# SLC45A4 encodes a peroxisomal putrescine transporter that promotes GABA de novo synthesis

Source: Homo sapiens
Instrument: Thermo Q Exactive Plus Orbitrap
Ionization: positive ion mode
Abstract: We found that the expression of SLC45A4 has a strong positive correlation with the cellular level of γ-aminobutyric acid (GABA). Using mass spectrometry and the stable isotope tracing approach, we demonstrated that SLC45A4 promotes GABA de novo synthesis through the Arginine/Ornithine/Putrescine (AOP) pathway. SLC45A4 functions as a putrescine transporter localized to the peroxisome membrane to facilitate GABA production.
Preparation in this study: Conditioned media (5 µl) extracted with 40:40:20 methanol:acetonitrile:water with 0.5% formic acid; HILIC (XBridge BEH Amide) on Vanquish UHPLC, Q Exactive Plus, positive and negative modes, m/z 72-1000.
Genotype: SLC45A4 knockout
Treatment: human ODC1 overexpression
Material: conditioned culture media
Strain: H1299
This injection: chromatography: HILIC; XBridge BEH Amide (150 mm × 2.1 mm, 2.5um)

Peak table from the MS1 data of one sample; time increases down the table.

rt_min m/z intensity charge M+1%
1.14 243.002 4.9e4 - -
1.15 391.285 2.8e5 1 29
1.15 614.939 2.6e5 1 20
1.15 214.988 1.4e5 - -
1.15 490.345 8.2e4 - -
1.15 619.882 7.6e4 - -
1.15 597.913 3.2e5 1 17
1.15 226.180 3.1e5 - -
1.15 576.911 1.3e5 - -
1.15 649.125 1.2e5 1 33
1.15 595.936 8.8e4 - -
1.15 588.959 8.5e4 - -
1.15 384.348 8.0e4 - -
1.15 225.029 7.5e4 - -
1.15 543.343 7.0e4 - -
1.15 256.014 6.0e4 - -
1.15 280.954 5.2e4 - -
1.15 531.372 4.6e4 - -
1.16 444.380 1.9e5 1 23
1.16 535.884 1.6e5 - -
1.16 502.317 9.8e4 - -
1.16 508.319 7.9e4 - -
1.16 385.278 4.5e4 - -
1.17 492.324 1.7e5 - -
1.17 506.330 1.0e5 - -
1.17 802.554 6.0e4 - -
1.17 473.318 5.8e4 - -
1.17 745.012 5.2e4 - -
1.17 209.154 7.3e4 - -
1.18 244.191 1.7e5 - -
1.18 510.401 5.6e4 - -
1.18 311.219 4.6e4 - -
1.18 422.348 1.0e5 - -
1.18 350.327 9.9e4 - -
1.18 341.317 9.7e4 - -
1.18 378.322 9.7e4 - -
1.18 788.537 8.1e4 2 74
1.18 744.510 7.6e4 - -
1.18 383.279 7.6e4 - -
1.18 380.337 7.4e4 - -
1.18 496.421 7.3e4 - -
1.18 408.308 6.6e4 - -
1.18 408.369 6.6e4 - -
1.18 446.338 6.6e4 - -
1.18 833.065 5.9e4 - -
1.18 198.186 5.8e4 - -
1.18 855.078 5.4e4 - -
1.18 554.427 5.2e4 - -
1.18 397.306 5.2e4 - -
1.18 428.301 5.1e4 - -
1.18 333.264 4.5e4 - -
1.19 394.316 2.5e5 1 25
1.19 355.246 1.0e5 - -
1.19 526.432 8.1e4 - -
1.19 876.589 5.0e4 2 74
1.19 487.298 9.0e4 - -
1.19 766.525 7.7e4 - -
1.19 439.347 5.1e4 - -
1.19 414.216 5.0e4 - -
1.20 663.454 2.1e5 - -
1.20 768.538 1.4e5 1 55
1.20 468.390 7.7e4 - -
1.20 540.375 5.7e4 - -
1.20 399.271 5.5e4 - -
1.20 414.321 5.3e4 - -
1.20 350.290 2.3e5 1 24
1.20 422.322 1.7e5 - -
1.20 394.353 1.0e5 - -
1.20 405.262 8.6e4 - -
1.20 458.348 8.3e4 - -
1.20 810.551 8.1e4 2 95
1.20 227.201 8.0e4 - -
1.20 502.374 7.2e4 - -
1.20 590.426 6.1e4 - -
1.20 449.287 6.1e4 - -
1.20 509.279 5.3e4 - -
1.21 407.302 1.5e5 - -
1.21 449.350 1.2e5 - -
1.21 438.379 1.2e5 - -
1.21 436.319 9.3e4 - -
1.21 466.374 7.6e4 - -
1.21 540.447 6.5e4 - -
1.21 634.453 6.2e4 - -
1.21 496.349 6.1e4 - -
1.21 686.505 6.0e4 - -
1.21 454.292 5.6e4 - -
1.21 854.577 5.6e4 - -
1.21 556.443 5.3e4 - -
1.22 438.343 2.1e5 - -
1.22 722.510 1.8e5 - -
1.22 482.369 1.5e5 1 41
1.22 658.474 1.4e5 - -
1.22 570.422 1.3e5 1 46
1.22 460.270 1.3e5 - -
1.22 526.396 1.2e5 1 48
1.22 482.406 1.0e5 - -
1.22 698.469 8.0e4 - -
1.22 452.395 7.5e4 - -
1.22 570.457 7.0e4 - -
1.22 512.416 6.1e4 - -
1.22 452.322 5.7e4 - -
1.22 678.479 5.4e4 - -
1.22 642.479 5.3e4 - -
1.22 336.311 5.2e4 - -
1.22 584.474 5.2e4 - -
1.22 214.984 4.6e4 - -
1.22 437.194 2.8e5 1 29
1.22 702.500 1.4e5 1 47
1.22 614.448 1.4e5 1 41
1.22 746.527 1.3e5 1 43
1.22 786.521 1.0e5 - -
1.22 790.553 9.9e4 - -
1.22 490.330 9.0e4 2 48
1.22 830.548 8.7e4 - -
1.22 546.401 8.5e4 - -
1.22 424.364 8.5e4 - -
1.22 832.562 6.8e4 - -
1.22 453.168 6.5e4 - -
1.22 874.573 6.5e4 - -
1.22 603.404 5.7e4 - -
1.22 368.425 5.5e4 - -
1.22 352.306 4.9e4 - -
1.22 614.484 4.8e4 - -
1.23 228.196 2.6e5 - -
1.23 796.542 2.0e5 1 56
1.23 840.568 1.0e5 1 47
1.23 742.495 9.6e4 - -
1.23 834.579 7.0e4 - -
1.23 654.443 6.2e4 - -
1.23 376.306 5.4e4 - -
1.23 84.056 5.0e4 - -
1.23 512.344 7.6e4 - -
1.23 534.357 6.3e4 - -
1.24 316.321 1.2e5 - -
1.24 468.317 8.5e4 - -
1.24 451.314 6.9e4 - -
1.24 659.478 5.6e4 - -
1.24 918.600 5.5e4 - -
1.24 116.071 4.9e4 - -
1.24 138.066 4.5e4 - -
1.24 183.052 4.7e4 - -
1.24 116.046 4.7e4 - -
1.25 721.507 3.1e5 - -
1.25 289.293 1.4e5 - -
1.25 470.333 6.1e4 - -
1.25 214.180 5.7e4 - -
1.25 235.154 5.5e4 - -
1.25 115.062 5.2e4 - -
1.27 688.574 4.9e4 - -
1.27 270.279 4.8e4 - -
1.27 403.101 4.8e4 - -
1.27 140.144 4.7e4 - -
1.27 569.937 2.9e5 1 17
1.27 545.351 1.6e5 1 31
1.27 614.939 1.6e5 - -
1.27 597.913 1.5e5 - -
1.27 406.280 1.3e5 - -
1.27 576.911 1.0e5 - -
1.27 595.935 8.7e4 - -
1.27 284.331 7.3e4 - -
1.27 723.513 5.8e4 - -
1.27 601.404 4.7e4 - -
1.28 535.884 1.2e5 - -
1.28 214.988 1.1e5 - -
1.28 619.883 7.2e4 - -
1.28 247.154 6.2e4 - -
1.28 399.179 4.9e4 - -
1.28 194.998 4.9e4 - -
1.29 667.443 1.1e5 - -
1.29 565.376 8.6e4 - -
1.29 101.060 5.1e4 - -
1.29 199.073 4.6e4 - -
1.29 645.430 1.1e5 2 55
1.29 689.958 9.0e4 - -
1.29 703.471 5.6e4 - -
1.30 733.483 1.1e5 2 82
1.30 711.971 9.8e4 - -
1.30 755.496 8.8e4 2 130
1.30 339.337 6.1e4 - -
1.30 129.019 5.4e4 - -
1.30 725.485 4.9e4 2 88
1.30 276.003 4.6e4 - -
1.31 587.388 1.4e5 2 62
1.31 623.418 7.4e4 - -
1.31 543.362 6.0e4 - -
1.31 769.511 5.8e4 - -
1.31 565.877 5.7e4 - -
1.31 747.497 5.3e4 - -
1.31 140.046 4.6e4 - -
1.31 372.244 2.2e5 1 29
1.31 609.401 1.7e5 2 84
1.32 631.414 2.5e5 2 73
1.32 244.264 1.3e5 - -
1.32 711.469 1.3e5 - -
1.32 689.457 1.2e5 - -
1.32 304.286 9.3e4 - -
1.32 799.522 8.7e4 2 67
1.32 777.509 8.6e4 2 99
1.32 258.279 7.8e4 - -
1.32 667.945 7.2e4 - -
